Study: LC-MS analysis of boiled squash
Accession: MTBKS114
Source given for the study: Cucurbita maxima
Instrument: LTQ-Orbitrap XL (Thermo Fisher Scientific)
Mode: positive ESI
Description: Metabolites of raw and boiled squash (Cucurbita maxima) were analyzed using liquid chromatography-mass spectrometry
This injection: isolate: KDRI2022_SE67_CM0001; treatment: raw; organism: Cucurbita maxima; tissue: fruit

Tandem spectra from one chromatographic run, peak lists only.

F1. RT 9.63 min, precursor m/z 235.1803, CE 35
- over 50%: 86.042
- up to 10%: 87.052

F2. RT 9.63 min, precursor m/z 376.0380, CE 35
- over 50%: 307.994
- up to 10%: 309.121

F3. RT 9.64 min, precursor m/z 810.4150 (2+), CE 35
- over 50%: 736.511
- 10 to 50%: 665.905, 679.762, 680.443, 722.562, 788.000, 1065.431, 1164.529, 1221.440
- up to 10%: 308.308, 456.159, 666.555, 671.182, 727.588, 735.860, 792.698, 793.549, 801.597, 994.371, 1066.527, 1165.502, 1222.486

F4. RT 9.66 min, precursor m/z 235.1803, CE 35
- over 50%: 86.058
- up to 10%: 87.079, 189.162

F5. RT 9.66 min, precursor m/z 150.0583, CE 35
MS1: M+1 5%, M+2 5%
- over 50%: 132.992
- 10 to 50%: 103.994
- up to 10%: 56.072, 102.040, 105.025, 133.973

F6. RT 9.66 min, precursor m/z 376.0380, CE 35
- over 50%: 307.939
- up to 10%: 308.997

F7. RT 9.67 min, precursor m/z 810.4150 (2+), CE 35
- over 50%: 679.915, 736.475
- 10 to 50%: 665.844, 722.508, 787.814, 1065.405, 1164.502, 1221.512
- up to 10%: 308.238, 439.265, 456.245, 538.170, 666.499, 681.195, 727.710, 735.738, 788.428, 793.049, 801.677, 994.327, 1165.477, 1222.600

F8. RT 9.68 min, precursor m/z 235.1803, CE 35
- over 50%: 86.042
- up to 10%: 87.091

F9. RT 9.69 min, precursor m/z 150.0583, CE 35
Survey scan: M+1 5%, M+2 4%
- over 50%: 132.993
- 10 to 50%: 104.012
- up to 10%: 56.030, 102.056, 105.056, 134.095

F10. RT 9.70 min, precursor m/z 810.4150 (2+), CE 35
- over 50%: 736.490
- 10 to 50%: 666.013, 679.774, 680.433, 722.555, 787.841, 793.148, 1065.450, 1164.469, 1221.535
- up to 10%: 308.312, 439.198, 456.193, 555.227, 727.687, 788.494, 801.722, 994.393, 1066.432, 1165.623, 1222.549, 1358.695

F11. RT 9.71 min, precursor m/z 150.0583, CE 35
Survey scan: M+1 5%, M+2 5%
- over 50%: 133.005
- 10 to 50%: 104.008
- up to 10%: 56.034, 102.027, 105.063, 134.023

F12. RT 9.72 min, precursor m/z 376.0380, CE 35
- over 50%: 307.955
- up to 10%: 308.917

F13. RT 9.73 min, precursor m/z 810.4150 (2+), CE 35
- over 50%: 679.936, 736.454
- 10 to 50%: 665.910, 722.359, 787.775, 1065.462, 1164.428, 1221.486
- up to 10%: 308.223, 456.257, 555.260, 666.558, 722.972, 727.626, 788.545, 792.782, 793.479, 801.638, 994.342, 1066.547, 1165.610, 1222.585

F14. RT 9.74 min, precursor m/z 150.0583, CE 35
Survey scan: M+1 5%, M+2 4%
- over 50%: 133.019
- 10 to 50%: 104.043
- up to 10%: 55.986, 102.029, 105.001, 134.032

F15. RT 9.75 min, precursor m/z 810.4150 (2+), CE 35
- over 50%: 679.970, 736.430
- 10 to 50%: 665.978, 722.604, 787.801, 1164.476, 1221.561
- up to 10%: 308.279, 456.298, 727.428, 728.134, 788.484, 792.705, 793.411, 801.582, 994.316, 1065.450, 1066.484, 1136.430, 1165.510, 1222.560, 1358.626

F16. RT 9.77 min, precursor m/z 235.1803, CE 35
- over 50%: 86.017
- up to 10%: 87.027

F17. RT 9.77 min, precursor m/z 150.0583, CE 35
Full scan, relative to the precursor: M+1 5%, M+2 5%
- over 50%: 133.024
- 10 to 50%: 104.017
- up to 10%: 55.979, 102.011, 105.028, 134.052

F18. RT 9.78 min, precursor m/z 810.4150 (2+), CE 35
- over 50%: 736.472
- 10 to 50%: 666.025, 679.801, 680.416, 722.354, 787.874, 1065.423, 1164.507, 1221.532
- up to 10%: 308.257, 671.164, 722.981, 727.669, 788.536, 792.675, 793.494, 801.652, 994.375, 1066.535, 1165.618, 1222.625, 1358.542

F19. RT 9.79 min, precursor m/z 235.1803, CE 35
- over 50%: 86.052
- up to 10%: 87.071

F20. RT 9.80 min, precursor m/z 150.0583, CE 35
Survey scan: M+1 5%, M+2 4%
- over 50%: 132.991
- 10 to 50%: 104.019
- up to 10%: 56.035, 102.114, 105.053, 134.002

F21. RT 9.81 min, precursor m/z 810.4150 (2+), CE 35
- over 50%: 679.943, 736.462
- 10 to 50%: 665.793, 722.376, 788.102, 1164.432, 1221.503
- up to 10%: 308.278, 538.377, 555.112, 666.418, 722.988, 727.675, 792.817, 793.445, 801.615, 994.461, 1065.385, 1066.541, 1136.499, 1165.565, 1222.624

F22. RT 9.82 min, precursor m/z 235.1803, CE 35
- over 50%: 86.011
- up to 10%: 87.068

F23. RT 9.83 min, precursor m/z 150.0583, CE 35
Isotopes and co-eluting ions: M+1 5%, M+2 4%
- over 50%: 132.986
- 10 to 50%: 104.012
- up to 10%: 56.014, 102.052, 105.060, 134.002

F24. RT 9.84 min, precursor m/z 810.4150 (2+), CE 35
- over 50%: 679.939, 736.461
- 10 to 50%: 665.858, 722.347, 788.008, 1065.381, 1164.482, 1221.530
- up to 10%: 308.212, 439.116, 456.299, 666.470, 722.969, 727.648, 793.165, 801.408, 802.169, 994.423, 1066.518, 1165.480, 1222.533, 1358.654

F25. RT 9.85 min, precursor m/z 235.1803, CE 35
- over 50%: 86.045
- up to 10%: 87.150

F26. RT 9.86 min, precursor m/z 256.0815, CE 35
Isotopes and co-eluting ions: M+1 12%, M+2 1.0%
- over 50%: 124.037
- up to 10%: 125.030, 155.060, 239.001

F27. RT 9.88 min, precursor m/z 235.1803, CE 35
- over 50%: 86.023
- up to 10%: 87.130

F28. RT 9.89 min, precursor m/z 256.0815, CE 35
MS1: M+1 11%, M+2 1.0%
- over 50%: 124.028
- up to 10%: 125.093, 155.152, 238.943

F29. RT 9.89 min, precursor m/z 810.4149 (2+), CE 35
- over 50%: 736.475
- 10 to 50%: 665.862, 679.804, 680.471, 722.674, 787.978, 1065.422, 1164.525, 1221.577
- up to 10%: 308.175, 456.238, 666.483, 671.080, 727.693, 793.072, 801.673, 994.480, 1066.574, 1136.636, 1165.649, 1222.601, 1358.587

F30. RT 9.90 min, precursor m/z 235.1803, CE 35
- over 50%: 86.046
- up to 10%: 87.097

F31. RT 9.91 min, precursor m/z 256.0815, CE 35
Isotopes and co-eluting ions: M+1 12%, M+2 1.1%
- over 50%: 123.995
- up to 10%: 125.000, 155.123, 239.163

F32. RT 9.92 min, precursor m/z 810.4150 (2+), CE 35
- over 50%: 679.923, 736.491
- 10 to 50%: 666.024, 722.513, 787.999, 1164.530, 1221.516
- up to 10%: 308.131, 439.272, 456.295, 538.234, 555.273, 727.764, 792.742, 793.502, 801.648, 994.421, 1065.413, 1066.499, 1165.524, 1222.570, 1358.426

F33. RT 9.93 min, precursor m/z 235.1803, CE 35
- over 50%: 86.050
- up to 10%: 87.145

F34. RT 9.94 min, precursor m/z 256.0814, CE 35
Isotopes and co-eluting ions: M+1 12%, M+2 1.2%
- over 50%: 124.013
- up to 10%: 125.057, 155.087, 239.042

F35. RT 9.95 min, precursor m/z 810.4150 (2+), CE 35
- over 50%: 679.921, 736.445
- 10 to 50%: 665.934, 722.343, 787.880, 1164.504, 1221.481
- up to 10%: 308.218, 439.226, 538.164, 723.072, 727.638, 788.620, 792.849, 793.689, 801.659, 994.376, 1065.551, 1066.503, 1165.578, 1222.552, 1358.523

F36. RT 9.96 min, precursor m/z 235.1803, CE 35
- over 50%: 86.027
- up to 10%: 87.098

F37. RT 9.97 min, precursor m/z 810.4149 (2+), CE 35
- over 50%: 680.059, 736.298, 737.006
- 10 to 50%: 666.197, 680.902, 722.299, 723.050, 787.794, 788.486, 793.607, 1065.469, 1164.470, 1165.539, 1221.588
- up to 10%: 308.182, 727.584, 728.432, 792.736, 994.366, 995.428, 1066.408, 1222.545

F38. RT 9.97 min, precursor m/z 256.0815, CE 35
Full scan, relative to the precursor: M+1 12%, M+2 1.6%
- over 50%: 124.006
- up to 10%: 114.010, 155.044

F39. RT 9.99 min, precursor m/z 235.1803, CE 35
- over 50%: 86.052
- up to 10%: 87.028

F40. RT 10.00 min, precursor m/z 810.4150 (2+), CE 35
- over 50%: 736.332, 737.043
- 10 to 50%: 666.114, 679.807, 680.471, 722.581, 787.787, 788.490, 793.126, 1065.380, 1164.512, 1165.577, 1221.532, 1222.533
- up to 10%: 308.247, 667.047, 723.509, 737.923, 793.890, 994.313, 1066.462, 1166.519

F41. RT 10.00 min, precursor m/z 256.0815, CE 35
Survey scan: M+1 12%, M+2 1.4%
- over 50%: 124.024
- up to 10%: 114.064, 155.052

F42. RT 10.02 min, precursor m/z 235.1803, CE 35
- over 50%: 86.072
- up to 10%: 87.076

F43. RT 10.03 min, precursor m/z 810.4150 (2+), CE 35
- over 50%: 680.019, 736.358, 737.080
- 10 to 50%: 665.870, 666.551, 681.006, 722.603, 787.893, 788.677, 793.181, 1065.454, 1164.485, 1165.538, 1221.502
- up to 10%: 308.182, 456.228, 723.403, 727.692, 994.418, 1066.486, 1166.489, 1222.634

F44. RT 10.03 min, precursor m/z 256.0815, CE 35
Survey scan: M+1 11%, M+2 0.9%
- over 50%: 124.012
- 10 to 50%: 155.077
- up to 10%: 114.062

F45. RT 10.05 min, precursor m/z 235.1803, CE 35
- over 50%: 86.066
- up to 10%: 87.095

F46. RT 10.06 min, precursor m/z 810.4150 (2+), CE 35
- over 50%: 680.061, 736.344, 737.057
- 10 to 50%: 665.920, 681.025, 722.383, 723.203, 787.871, 788.533, 1065.389, 1164.413, 1165.507, 1221.501, 1222.590
- up to 10%: 308.166, 666.615, 727.633, 792.794, 793.573, 994.419, 1066.463, 1166.586

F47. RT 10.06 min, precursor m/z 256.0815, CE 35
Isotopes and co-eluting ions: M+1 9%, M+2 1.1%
- over 50%: 124.030
- 10 to 50%: 155.032
- up to 10%: 97.123, 99.052, 114.098, 228.073, 238.194, 239.174

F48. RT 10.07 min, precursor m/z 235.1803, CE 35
- over 50%: 86.076
- up to 10%: 87.151

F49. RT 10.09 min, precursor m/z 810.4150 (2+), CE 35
- over 50%: 680.026, 736.344, 737.058
- 10 to 50%: 665.849, 666.559, 722.375, 723.066, 787.916, 788.544, 1065.411, 1164.455, 1165.484, 1221.634
- up to 10%: 308.240, 680.927, 727.754, 792.701, 793.508, 994.378, 1066.488, 1166.508, 1222.625

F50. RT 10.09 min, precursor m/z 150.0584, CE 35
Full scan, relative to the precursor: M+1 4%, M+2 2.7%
- over 50%: 133.026
- 10 to 50%: 103.985
- up to 10%: 102.049, 105.960

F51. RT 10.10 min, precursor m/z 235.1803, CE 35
- over 50%: 86.054
- up to 10%: 87.070

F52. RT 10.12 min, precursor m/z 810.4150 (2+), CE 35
- over 50%: 679.772, 680.539, 736.352, 737.049
- 10 to 50%: 665.868, 666.573, 722.372, 723.051, 787.857, 788.551, 1065.417, 1164.544, 1165.476, 1221.471
- up to 10%: 308.192, 727.717, 793.378, 794.051, 994.365, 1066.446, 1166.572, 1222.491

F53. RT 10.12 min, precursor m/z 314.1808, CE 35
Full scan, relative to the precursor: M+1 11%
- over 50%: 278.865, 296.058
- 10 to 50%: 107.041, 248.055, 268.220, 269.023, 271.906, 286.057, 291.320
- up to 10%: 134.915, 141.109, 156.073, 185.109, 211.003, 215.070, 228.251, 255.039, 260.965, 270.216, 281.275, 283.829, 297.154

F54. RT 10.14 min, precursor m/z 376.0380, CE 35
- over 50%: 307.995
- up to 10%: 309.081

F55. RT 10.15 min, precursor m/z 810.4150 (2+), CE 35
- over 50%: 680.021, 736.572
- 10 to 50%: 737.508, 788.120, 1164.568, 1165.487
- up to 10%: 308.308, 665.835, 666.621, 681.014, 722.299, 723.110, 727.673, 788.977, 793.141, 793.975, 994.405, 1065.388, 1066.489, 1166.599, 1221.393, 1222.551

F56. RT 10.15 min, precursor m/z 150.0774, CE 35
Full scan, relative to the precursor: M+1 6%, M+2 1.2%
- over 50%: 132.968
- 10 to 50%: 104.081
- up to 10%: 102.118, 105.911

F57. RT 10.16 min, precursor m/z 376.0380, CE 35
- over 50%: 308.004
- up to 10%: 309.080

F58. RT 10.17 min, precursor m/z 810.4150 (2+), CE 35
- over 50%: 736.578
- 10 to 50%: 679.746, 680.512, 722.630, 737.415, 787.861, 788.531, 1164.533, 1165.506, 1221.677
- up to 10%: 308.270, 665.843, 666.583, 723.515, 728.111, 793.221, 794.093, 994.388, 1065.433, 1066.445, 1222.565, 1223.557

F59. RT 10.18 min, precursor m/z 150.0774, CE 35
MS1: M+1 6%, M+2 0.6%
- over 50%: 132.962
- 10 to 50%: 103.961
- up to 10%: 56.062, 102.100

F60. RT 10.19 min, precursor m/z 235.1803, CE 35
- over 50%: 86.065
- up to 10%: 87.087, 189.078
